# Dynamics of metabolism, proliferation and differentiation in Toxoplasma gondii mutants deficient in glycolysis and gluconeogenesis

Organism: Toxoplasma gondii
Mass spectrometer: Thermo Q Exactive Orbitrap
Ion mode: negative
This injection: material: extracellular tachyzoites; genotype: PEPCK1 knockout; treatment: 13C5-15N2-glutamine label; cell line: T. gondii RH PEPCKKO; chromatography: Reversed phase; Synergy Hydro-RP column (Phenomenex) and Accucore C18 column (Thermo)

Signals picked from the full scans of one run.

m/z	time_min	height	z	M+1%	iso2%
127.039	16.96	6.6e5	-	-	-
293.179	16.98	1.2e6	-	-	-
127.039	17.03	8.0e5	-	-	-
770.495	17.03	7.8e5	-	-	-
857.675	17.03	4.1e5	1	51	-
784.511	17.03	3.9e5	1	46	-
369.240	17.04	6.1e5	1	21	-
143.070	17.05	4.9e5	-	-	-
185.117	17.05	3.9e5	-	-	-
418.279	17.05	8.5e5	-	-	-
183.065	17.05	4.2e5	-	-	-
127.039	17.06	8.0e5	-	-	-
379.268	17.07	1.1e7	1	22	2
655.437	17.07	1.8e6	1	49	-
597.305	17.07	1.6e6	1	33	-
393.172	17.07	8.0e5	-	-	-
832.607	17.07	4.3e5	1	55	-
380.159	17.07	3.7e5	-	-	-
379.156	17.09	1.8e6	-	-	-
461.160	17.09	3.6e5	-	-	-
102.956	17.10	6.2e5	-	-	-
173.081	17.10	1.6e6	-	-	-
185.081	17.10	1.5e6	1	10	-
159.065	17.10	1.0e6	-	-	-
127.075	17.10	4.2e5	-	-	-
447.144	17.11	7.3e5	1	21	-
515.131	17.11	4.7e5	1	23	-
112.984	17.12	1.1e7	-	-	-
127.039	17.12	8.7e5	-	-	-
316.948	17.13	2.9e6	-	-	-
248.960	17.13	2.8e6	1	5	-
384.935	17.13	1.6e6	-	-	-
452.923	17.13	1.3e6	1	8	4
306.919	17.13	1.0e6	1	5	33
374.906	17.13	8.2e5	-	-	-
520.910	17.13	7.6e5	-	-	-
238.931	17.13	7.5e5	-	-	-
442.894	17.13	6.5e5	-	-	-
588.898	17.13	5.5e5	-	-	-
510.881	17.13	4.2e5	-	-	-
578.869	17.13	3.8e5	-	-	-
127.039	17.15	6.7e5	-	-	-
711.220	17.18	3.8e5	1	30	-
102.956	17.22	5.6e5	-	-	-
627.405	17.23	3.3e6	1	49	17
617.376	17.23	6.1e5	1	53	51
640.383	17.23	5.7e5	1	47	24
522.284	17.25	3.8e5	-	-	-
178.879	17.27	4.8e6	1	2	41
735.220	17.28	3.8e5	1	28	-
159.868	17.33	1.3e6	-	-	-
187.097	17.33	2.6e6	-	-	-
171.065	17.33	2.3e6	-	-	-
214.071	17.33	1.7e6	1	10	-
322.129	17.33	1.6e6	1	17	-
127.039	17.33	8.9e5	1	8	-
129.018	17.33	4.8e5	-	-	-
173.117	17.33	4.2e5	-	-	-
169.086	17.34	7.9e5	-	-	-
157.049	17.34	7.1e5	1	12	-
103.039	17.34	6.6e5	-	-	-
171.102	17.34	4.9e5	1	11	-
143.034	17.34	3.7e5	-	-	-
155.873	17.34	9.3e6	-	-	-
157.871	17.34	7.4e6	-	-	-
257.819	17.36	4.7e5	-	-	-
255.822	17.36	4.6e5	-	-	-
231.931	17.36	6.4e5	-	-	-
148.949	17.36	6.2e5	-	-	-
158.846	17.36	6.0e5	-	-	-
226.965	17.37	4.4e5	1	14	18
197.807	17.37	1.1e6	-	-	-
223.798	17.37	9.7e5	-	-	-
195.810	17.37	7.4e5	-	-	-
160.841	17.39	9.4e6	-	-	-
162.838	17.39	8.9e6	-	-	-
134.864	17.39	8.9e6	-	-	-
132.867	17.39	8.5e6	-	-	-
164.835	17.39	2.7e6	-	-	-
158.977	17.39	2.3e6	1	13	14
183.847	17.39	1.3e6	-	-	-
185.844	17.39	8.5e5	-	-	-
221.800	17.39	7.1e5	-	-	-
205.839	17.39	6.8e5	-	-	-
187.860	17.39	6.5e5	-	-	-
199.804	17.39	5.0e5	-	-	-
225.795	17.39	5.0e5	-	-	-
189.857	17.39	4.4e5	-	-	-
207.836	17.39	6.0e5	-	-	-
215.868	17.44	3.9e5	-	-	-
154.973	17.45	1.4e6	-	-	-
192.928	17.45	6.8e5	-	-	-
191.842	17.45	6.0e5	-	-	-
193.839	17.45	7.2e5	-	-	-
189.931	17.45	5.0e5	-	-	-
166.923	17.46	9.2e5	-	-	-
170.870	17.46	1.6e6	-	-	-
172.867	17.46	1.0e6	-	-	-
288.936	17.46	8.9e5	-	-	-
322.886	17.47	6.0e5	-	-	-
136.908	17.47	7.3e5	-	-	-
434.872	17.48	4.4e5	-	-	-
138.868	17.48	4.1e5	-	-	-
230.955	17.49	1.2e6	-	-	-
152.977	17.50	1.3e6	-	-	-
450.844	17.50	4.4e5	-	-	-
170.832	17.50	7.4e6	1	6	70
168.835	17.50	4.9e6	-	-	-
164.926	17.50	2.8e6	-	-	-
136.871	17.50	1.2e6	-	-	-
134.874	17.50	9.8e5	-	-	-
310.857	17.50	8.1e5	1	9	35
176.825	17.50	6.1e5	-	-	-
145.086	17.50	4.4e5	-	-	-
174.955	17.51	1.6e7	-	-	-
304.914	17.51	2.4e6	-	-	-
180.861	17.51	8.6e5	-	-	-
128.877	17.51	8.2e5	-	-	-
178.864	17.51	7.0e5	-	-	-
294.886	17.51	4.5e5	-	-	-
180.972	17.53	3.5e6	-	-	-
320.886	17.53	2.3e6	1	8	-
372.901	17.53	9.2e5	1	9	-
440.889	17.53	4.0e5	-	-	-
146.960	17.55	1.0e6	-	-	-
175.958	17.55	5.5e5	-	-	-
310.931	17.58	6.8e5	-	-	-
126.880	17.59	1.2e6	-	-	-
378.845	17.61	3.9e5	-	-	-
456.861	17.61	3.7e5	-	-	-
388.874	17.61	7.9e5	1	9	-
242.943	17.62	2.4e6	-	-	-
336.859	17.62	5.1e5	-	-	-
138.859	17.62	3.7e5	-	-	-
190.928	17.66	4.6e6	-	-	-
180.899	17.67	1.6e6	-	-	-
232.914	17.67	4.1e5	-	-	-
182.896	17.73	5.1e5	-	-	-
127.039	17.79	6.6e5	-	-	-
136.862	17.85	3.0e6	-	-	-
146.937	17.85	2.5e6	-	-	-
178.977	17.87	1.2e6	-	-	-
206.972	17.97	1.1e6	-	-	-
256.955	17.97	5.7e5	-	-	-
196.884	18.19	1.0e6	-	-	-
164.946	18.19	6.1e5	-	-	-
264.872	18.19	5.3e5	-	-	-
186.929	18.25	5.3e5	-	-	-
248.900	18.25	4.7e5	-	-	-
199.804	18.34	4.9e5	-	-	-
205.839	18.34	4.4e5	-	-	-
226.917	18.34	6.0e5	-	-	-
216.909	18.34	4.9e5	-	-	-
186.855	18.34	3.9e5	-	-	-
197.807	18.36	1.1e6	-	-	-
195.810	18.47	8.5e5	-	-	-
127.039	18.53	4.4e5	-	-	-
